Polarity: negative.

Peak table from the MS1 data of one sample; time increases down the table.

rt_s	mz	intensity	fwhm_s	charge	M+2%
457	257.822	7.1e0	5	-	-
458	148.903	1.3e1	18	-	-
458	216.825	8.1e0	5	-	-
458	184.883	7.1e0	10	-	-
458	112.981	5.0e0	6	-	-
459	137.007	1.2e1	17	-	-
460	217.824	5.6e0	7	-	-
460	485.695	5.1e0	10	-	-
461	134.893	9.1e0	13	-	-
461	150.923	4.1e0	5	-	-
462	176.847	1.6e1	10	-	-
462	143.898	1.6e1	34	-	-
462	320.751	6.1e0	8	-	-
463	140.899	1.5e1	27	-	-
463	187.883	1.0e1	9	-	-
463	101.940	3.0e0	15	-	-
464	262.822	1.1e1	8	-	-
465	144.896	2.3e1	10	-	-
465	346.841	4.1e0	6	-	-
467	146.939	9.1e0	17	-	-
467	136.896	4.1e0	9	-	-
468	140.903	1.6e1	8	-	-
468	178.844	1.4e1	9	-	-
468	420.787	3.0e0	6	-	-
469	117.932	1.1e1	16	-	-
469	180.839	9.7e0	9	-	-
470	202.899	1.0e1	12	-	-
471	174.863	1.4e1	27	1	-
471	247.933	8.1e0	8	-	-
472	306.782	1.3e1	12	-	-
473	187.889	6.1e0	13	-	-
473	223.833	4.1e0	9	-	-
474	190.889	1.1e1	6	-	-
474	220.830	8.1e0	8	-	-
474	129.936	3.0e0	6	-	-
475	146.897	2.5e1	16	-	-
475	176.856	1.5e1	8	-	-
475	103.922	8.2e0	7	-	-
475	154.948	7.1e0	12	-	-
476	173.881	8.1e0	8	-	-
476	214.830	5.1e0	6	-	-
478	102.946	1.5e1	18	-	-
478	308.781	8.1e0	13	-	-
479	246.936	1.0e1	19	-	-
479	118.924	7.5e0	9	-	-
479	249.816	4.1e0	6	-	-
479	726.530	4.1e0	7	-	-
480	103.918	6.6e0	12	-	-
481	304.790	1.3e1	8	-	-
481	112.986	6.1e0	9	-	-
482	134.891	8.3e0	10	-	-
484	148.898	1.7e1	10	-	-
486	178.844	1.4e1	13	-	-
487	143.899	2.4e1	10	-	-
487	123.904	3.0e0	14	-	-
489	174.865	1.4e1	7	-	-
489	101.967	8.1e0	6	-	-
490	200.891	1.7e1	18	-	-
490	102.949	1.2e1	7	-	-
490	246.854	1.1e1	11	-	-
490	176.853	1.1e1	8	-	-
490	316.760	7.1e0	5	-	-
491	304.778	1.2e1	9	-	-
493	176.846	1.1e1	11	-	-
493	102.965	8.2e0	9	-	-
496	143.898	1.8e1	26	-	-
496	188.889	5.1e0	8	-	-
497	242.856	5.1e0	9	-	-
498	142.895	1.8e1	6	-	-
498	100.936	1.6e1	13	-	-
498	112.983	8.1e0	9	-	-
498	217.867	4.1e0	10	-	-
500	188.889	5.1e0	8	-	-
501	134.891	1.0e1	12	-	-
501	101.971	8.1e0	6	-	-
501	308.777	6.1e0	10	-	-
502	180.842	1.0e1	11	-	-
504	178.842	1.7e1	6	-	-
506	246.852	1.1e1	8	-	-
506	114.940	5.1e0	9	-	-
507	148.898	1.9e1	11	-	-
507	117.931	1.4e1	6	-	-
507	190.891	1.4e1	11	-	-
509	529.694	6.1e0	8	-	-
510	174.861	1.4e1	21	-	-
510	306.790	1.1e1	9	-	-
511	158.892	2.5e1	40	-	-
511	247.932	6.1e0	13	-	-
512	250.939	1.1e1	36	-	-
513	100.932	1.8e1	16	-	-
513	249.802	6.1e0	7	-	-
515	101.969	8.1e0	14	-	-
515	401.806	7.1e0	9	-	-
516	784.560	6.0e0	7	-	-
517	143.897	1.6e1	34	-	-
517	137.007	1.1e1	7	-	-
517	145.895	1.0e1	8	-	-
519	362.725	6.1e0	12	-	-
520	184.889	7.1e0	9	-	-
520	112.988	5.1e0	15	-	-
520	142.943	4.1e0	8	-	-
522	246.935	1.5e1	7	-	-
522	304.776	8.1e0	11	-	-
522	173.869	6.1e0	8	-	-
522	167.972	5.1e0	20	-	-
523	142.893	1.7e1	12	-	-
523	102.932	8.7e0	22	-	-
524	190.891	1.0e1	9	-	-
524	270.865	8.1e0	9	-	-
525	401.801	1.0e1	15	-	-
529	215.164	5.1e0	6	-	-
530	146.935	8.0e0	6	-	-
533	200.897	2.2e1	10	-	-
533	188.881	7.1e0	12	-	-
534	248.939	9.1e0	10	-	-
534	258.818	8.1e0	8	-	-
535	176.860	1.2e1	7	-	-
535	190.885	1.2e1	7	-	-
535	496.723	7.1e0	11	-	-
536	100.933	2.1e1	21	-	-
536	306.782	1.0e1	6	-	-
537	134.894	7.2e0	18	-	-
538	202.894	1.3e1	27	-	-
539	112.984	6.6e0	14	-	-
540	101.968	7.1e0	5	-	-
541	531.080	2.4e1	7	-	-
542	140.900	1.4e1	16	-	-
542	114.932	5.1e0	13	-	-
543	145.898	1.4e1	10	-	-
543	250.944	1.2e1	15	-	-
543	240.870	9.1e0	6	-	-
543	201.890	8.6e0	8	-	-
543	103.920	7.1e0	21	-	-
543	154.949	5.0e0	10	-	-
544	637.019	1.9e1	4	-	-
544	174.865	1.8e1	8	-	-
545	199.843	5.1e0	10	-	-
546	137.010	1.0e1	17	-	-
546	630.978	9.1e0	14	-	-
547	302.787	9.0e0	16	-	-
547	638.989	8.6e0	10	-	-
548	221.157	8.1e0	12	-	-
548	261.813	7.6e0	8	-	-
549	137.006	8.8e0	19	-	-
550	526.092	1.9e1	5	-	-
550	636.028	9.1e0	8	-	-
550	629.981	7.1e0	7	-	-
551	528.078	1.8e1	8	-	-
551	202.894	1.2e1	9	-	-
552	117.930	1.2e1	16	-	-
552	101.968	7.1e0	5	-	-
553	118.925	1.1e1	13	-	-
553	248.943	8.1e0	10	-	-
553	238.868	3.0e0	6	-	-
555	140.899	1.2e1	14	-	-
555	318.747	7.4e0	7	-	-
555	103.919	6.1e0	14	-	-
555	169.880	4.1e0	9	-	-
556	178.844	2.2e1	7	-	-
556	100.936	1.4e1	7	-	-
557	293.175	1.9e1	5	-	-
557	102.939	1.1e1	11	-	-
557	112.987	8.1e0	10	-	-
558	246.928	7.8e0	5	-	-
558	172.872	3.0e0	9	-	-
559	221.153	1.1e1	9	-	-
561	146.938	1.5e1	14	-	-
562	123.904	3.0e0	8	-	-
563	247.932	4.1e0	9	-	-
564	143.901	1.1e1	5	-	-
565	240.863	6.7e0	11	-	-
566	270.862	1.0e1	13	-	-
567	117.927	1.7e1	12	-	-
568	145.897	1.3e1	16	-	-
570	148.897	1.5e1	6	-	-
570	202.891	1.0e1	10	-	-
571	158.894	2.3e1	27	-	-
571	137.007	1.2e1	5	-	-
571	134.893	8.1e0	8	-	-
571	264.822	7.1e0	9	-	-
572	140.902	1.3e1	11	-	-
572	401.812	6.5e0	12	-	-
572	201.890	6.1e0	10	-	-
572	182.861	4.1e0	12	-	-
573	274.798	3.0e0	6	-	-
574	246.850	1.3e1	8	-	-
574	344.852	9.1e0	6	-	-
575	118.927	1.2e1	18	-	-
575	180.867	5.1e0	9	-	-
576	102.948	2.3e1	14	-	-
578	340.860	5.1e0	8	-	-
579	134.897	9.7e0	10	-	-
580	117.930	1.8e1	6	-	-
580	320.753	9.6e0	12	-	-
581	148.901	1.3e1	4	-	-
581	145.897	1.1e1	8	-	-
582	146.937	1.2e1	6	-	-
582	112.988	9.1e0	13	-	-
582	296.806	4.1e0	6	-	-
582	220.828	4.1e0	7	-	-
583	100.930	2.0e1	10	-	-
583	143.900	1.9e1	12	-	-
585	242.862	6.1e0	12	-	-
585	168.997	5.1e0	11	-	-
586	118.924	1.1e1	11	-	-
586	136.895	8.1e0	10	-	-
586	527.709	4.1e0	6	-	-
587	246.938	9.1e0	12	-	-
587	180.835	6.1e0	10	-	-
588	100.935	2.1e1	45	-	-
588	190.886	1.1e1	18	-	-
588	103.921	7.1e0	17	-	-
589	187.886	8.1e0	7	-	-
590	243.855	1.0e1	8	-	-
591	146.938	8.0e0	7	-	-
592	143.899	1.9e1	26	-	-
592	140.898	1.3e1	19	-	-
592	114.933	7.1e0	4	-	-
593	117.930	1.7e1	8	-	-
593	145.900	1.1e1	5	-	-
593	183.014	5.1e0	18	-	-
594	270.862	1.0e1	11	-	-
594	134.893	6.1e0	6	-	-
595	485.286	7.1e0	8	-	-
596	144.894	2.3e1	19	-	-
596	174.867	1.6e1	10	-	-
597	344.862	9.1e0	12	-	-
601	118.928	1.2e1	10	-	-
602	256.821	6.1e0	8	-	-
603	174.861	1.5e1	23	-	-
603	102.937	1.1e1	8	-	-
603	136.890	9.1e0	9	-	-
604	146.936	1.1e1	10	-	-
604	169.880	8.1e0	13	-	-
604	485.267	5.1e0	9	-	-
604	167.876	3.0e0	6	-	-
605	146.895	2.0e1	12	-	-
606	202.889	1.2e1	15	-	-
607	248.946	7.9e0	7	-	-
607	260.825	6.7e0	11	-	-
607	104.930	5.1e0	30	-	-
608	201.890	1.0e1	8	-	-
609	344.851	7.1e0	10	-	-
609	244.855	6.8e0	7	-	-
610	320.749	8.1e0	9	-	-
611	429.800	6.1e0	8	-	-
611	199.845	6.1e0	11	-	-
611	138.896	5.1e0	7	-	-
612	250.942	9.1e0	15	-	-
612	261.825	8.1e0	7	-	-
613	142.882	1.2e1	16	-	-
613	181.888	5.1e0	5	-	-
614	188.887	6.1e0	9	-	-
615	144.892	2.1e1	6	-	-
615	125.925	7.1e0	15	-	-
616	143.895	1.3e1	15	-	-
616	175.865	3.0e0	10	-	-
617	198.895	6.7e0	7	-	-
617	183.014	4.1e0	10	-	-
620	112.986	1.4e1	8	-	-
620	145.897	9.1e0	10	-	-
620	532.733	3.0e0	5	-	-
622	140.902	1.2e1	15	-	-
623	100.931	2.0e1	10	-	-
623	144.887	1.7e1	10	-	-
623	146.895	1.5e1	6	-	-
623	176.853	1.5e1	17	-	-
623	562.323	1.2e1	7	-	-
623	190.889	8.1e0	7	-	-
623	146.929	7.9e0	9	-	-
623	114.933	6.1e0	20	-	-
623	199.854	5.1e0	8	-	-
624	174.864	1.6e1	15	-	-
624	112.983	1.1e1	15	-	-
624	250.935	4.1e0	11	-	-
625	148.899	9.5e0	22	-	-
625	145.900	9.1e0	9	-	-
625	201.888	7.1e0	9	-	-
626	134.897	9.1e0	12	-	-
626	187.886	5.1e0	10	-	-
628	143.898	1.4e1	14	-	-
629	142.894	1.3e1	12	-	-
631	134.892	1.2e1	12	-	-
632	262.814	1.2e1	9	-	-
632	104.929	6.4e0	6	-	-
632	245.812	4.1e0	10	-	-
633	103.920	5.6e0	11	-	-
634	244.859	1.3e1	10	-	-
634	260.819	1.1e1	11	-	-
634	175.873	5.3e0	9	-	-
636	164.897	2.2e1	19	-	-
636	145.896	1.2e1	5	-	-
636	265.149	8.1e0	15	-	-
636	167.871	5.1e0	6	-	-
637	178.844	1.5e1	18	-	-
638	201.890	1.0e1	6	-	-
638	101.969	9.1e0	7	-	-
639	112.983	6.1e0	5	-	-
640	146.900	2.2e1	34	-	-
640	117.929	1.5e1	11	-	-
640	593.277	1.1e1	10	-	-
642	118.926	1.2e1	7	-	-
644	563.315	2.4e1	9	-	-
644	102.944	1.7e1	14	-	-
644	202.894	1.3e1	8	-	-
644	143.900	1.0e1	14	-	-
644	134.895	9.1e0	7	-	-
644	190.887	7.1e0	6	-	-
644	167.868	5.1e0	7	-	-
645	318.765	7.0e0	8	-	-
646	112.991	5.1e0	10	-	-
647	137.005	9.1e0	23	-	-
647	114.935	8.1e0	17	-	-
647	101.966	6.1e0	12	-	-
647	270.855	6.1e0	7	-	-
648	302.775	7.1e0	10	-	-
648	304.794	7.1e0	7	-	-
649	259.825	1.1e1	10	-	-
653	184.892	7.1e0	6	-	-
653	198.896	5.1e0	8	-	-
654	136.892	1.1e1	4	-	-
654	169.876	7.1e0	7	-	-
654	190.885	7.0e0	17	-	-
655	176.853	1.6e1	58	-	-
655	143.898	1.6e1	19	-	-
656	102.944	1.6e1	11	-	-
657	117.930	2.0e1	22	-	-
657	145.902	1.2e1	6	-	-
657	319.772	8.1e0	3	-	-
658	246.857	1.1e1	12	-	-
658	134.893	9.7e0	31	-	-
660	538.306	2.4e1	9	-	-
660	154.945	7.1e0	7	-	-
661	146.897	2.2e1	26	-	-
663	174.866	1.5e1	14	-	-
663	260.814	1.0e1	8	-	-
663	198.899	6.1e0	11	-	-
665	102.952	1.2e1	11	-	-
669	117.926	1.9e1	20	-	-
670	102.934	1.1e1	9	-	-
672	146.902	2.2e1	6	-	-
672	505.307	1.4e1	5	-	-
672	344.860	4.1e0	5	-	-
674	178.844	1.2e1	21	-	-
674	125.933	4.1e0	5	-	-
675	144.924	9.1e0	19	-	-
676	140.899	1.6e1	13	-	-
676	477.289	1.1e1	9	-	-
676	146.933	9.7e0	8	-	-
677	112.983	1.0e1	6	-	-
677	485.290	6.5e0	5	-	-
680	277.141	1.3e1	13	-	-
680	188.886	5.7e0	13	-	-
680	167.878	4.1e0	6	-	-
681	144.896	1.5e1	9	-	-
682	240.859	9.1e0	6	-	-
683	114.936	9.1e0	5	-	-
684	265.142	1.7e1	6	-	-
684	101.968	1.3e1	6	-	-
684	142.937	3.0e0	9	-	-
685	578.207	1.7e1	5	-	-
685	174.862	1.5e1	22	-	-
685	112.986	1.4e1	11	-	-
685	114.933	9.1e0	22	-	-
685	337.206	5.1e0	6	-	-
685	179.858	3.0e0	4	-	-
686	320.753	7.1e0	17	-	-
687	712.250	1.9e1	9	-	-
687	146.930	8.7e0	9	-	-
687	145.892	7.1e0	8	-	-
687	113.926	4.1e0	15	-	-
687	163.891	4.1e0	4	-	-
688	169.874	7.1e0	6	-	-
688	198.899	7.1e0	7	-	-
688	167.973	5.1e0	5	-	-
689	620.303	1.2e1	7	-	-
689	664.263	9.1e0	10	-	-
689	136.895	8.1e0	9	-	-
690	137.011	1.1e1	6	-	-
691	174.864	2.1e1	12	-	-
692	202.896	1.0e1	7	-	-
692	240.865	7.1e0	12	-	-
693	161.892	2.2e1	27	-	-
694	134.896	1.4e1	10	-	-
694	311.169	5.1e0	6	-	-
694	204.889	5.1e0	7	-	-
697	477.277	7.1e0	12	-	-
697	102.968	7.1e0	5	-	-
700	199.847	7.1e0	7	-	-
701	603.336	1.4e1	7	-	-
701	143.900	1.2e1	8	-	-
701	169.876	7.1e0	11	-	-
702	164.892	2.3e1	10	-	-
702	148.905	7.7e0	9	-	-
703	125.934	4.1e0	7	-	-
704	174.859	1.3e1	12	-	-
704	250.943	7.1e0	11	-	-
705	144.921	9.1e0	10	-	-
705	246.863	8.1e0	6	-	-
705	242.863	5.6e0	9	-	-
